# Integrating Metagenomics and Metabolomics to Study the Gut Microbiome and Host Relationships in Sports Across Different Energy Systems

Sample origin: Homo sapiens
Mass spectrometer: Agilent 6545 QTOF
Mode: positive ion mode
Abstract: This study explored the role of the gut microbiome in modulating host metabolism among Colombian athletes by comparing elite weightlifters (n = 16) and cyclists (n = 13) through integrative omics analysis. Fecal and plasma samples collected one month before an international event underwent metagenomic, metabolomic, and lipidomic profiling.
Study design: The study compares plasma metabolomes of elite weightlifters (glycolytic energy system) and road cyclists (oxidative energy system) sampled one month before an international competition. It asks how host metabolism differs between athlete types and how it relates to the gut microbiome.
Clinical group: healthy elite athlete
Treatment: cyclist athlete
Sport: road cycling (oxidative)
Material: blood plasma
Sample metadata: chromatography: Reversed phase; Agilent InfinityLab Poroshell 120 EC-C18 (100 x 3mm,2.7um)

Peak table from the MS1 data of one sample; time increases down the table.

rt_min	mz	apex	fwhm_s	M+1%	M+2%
8.65	932.982	1.3e3	5	-	-
8.65	643.791	1.3e3	8	83	-
8.65	1021.649	1.2e3	7	-	-
8.65	80.940	1.2e3	41	-	-
8.65	1091.051	1.2e3	10	-	-
8.65	1048.036	1.2e3	7	-	-
8.66	980.113	7.5e3	10	13	-
8.66	633.256	7.1e3	4	40	-
8.66	1086.737	5.3e3	13	-	-
8.66	585.270	4.7e3	6	-	-
8.66	1000.509	4.7e3	8	-	-
8.66	869.248	4.7e3	6	-	-
8.66	965.163	4.5e3	8	89	-
8.66	869.045	3.7e3	10	-	-
8.66	1089.180	3.6e3	10	-	-
8.66	965.883	3.4e3	8	-	-
8.66	1089.052	3.3e3	11	-	-
8.66	1085.556	3.3e3	7	-	-
8.66	1088.930	3.2e3	9	76	-
8.66	868.846	3.0e3	6	116	-
8.66	985.488	2.6e3	11	-	-
8.66	984.262	2.3e3	9	-	-
8.66	1089.697	2.1e3	13	-	-
8.66	1050.039	2.1e3	7	80	-
8.66	1000.735	2.0e3	9	-	-
8.66	1083.797	1.9e3	8	-	-
8.66	869.550	1.8e3	9	-	-
8.66	984.125	1.7e3	10	63	-
8.66	1014.766	1.5e3	9	-	-
8.66	869.649	1.5e3	6	-	-
8.66	966.222	1.4e3	11	-	-
8.66	1021.523	1.2e3	10	-	-
8.66	1066.262	1.2e3	6	-	-
8.66	1091.309	1.2e3	7	-	-
8.68	979.889	8.3e3	9	-	-
8.68	980.224	6.1e3	8	-	-
8.68	81.938	5.3e3	34	-	-
8.68	1000.393	4.0e3	7	-	-
8.68	868.947	3.8e3	9	83	-
8.68	869.148	3.7e3	9	-	-
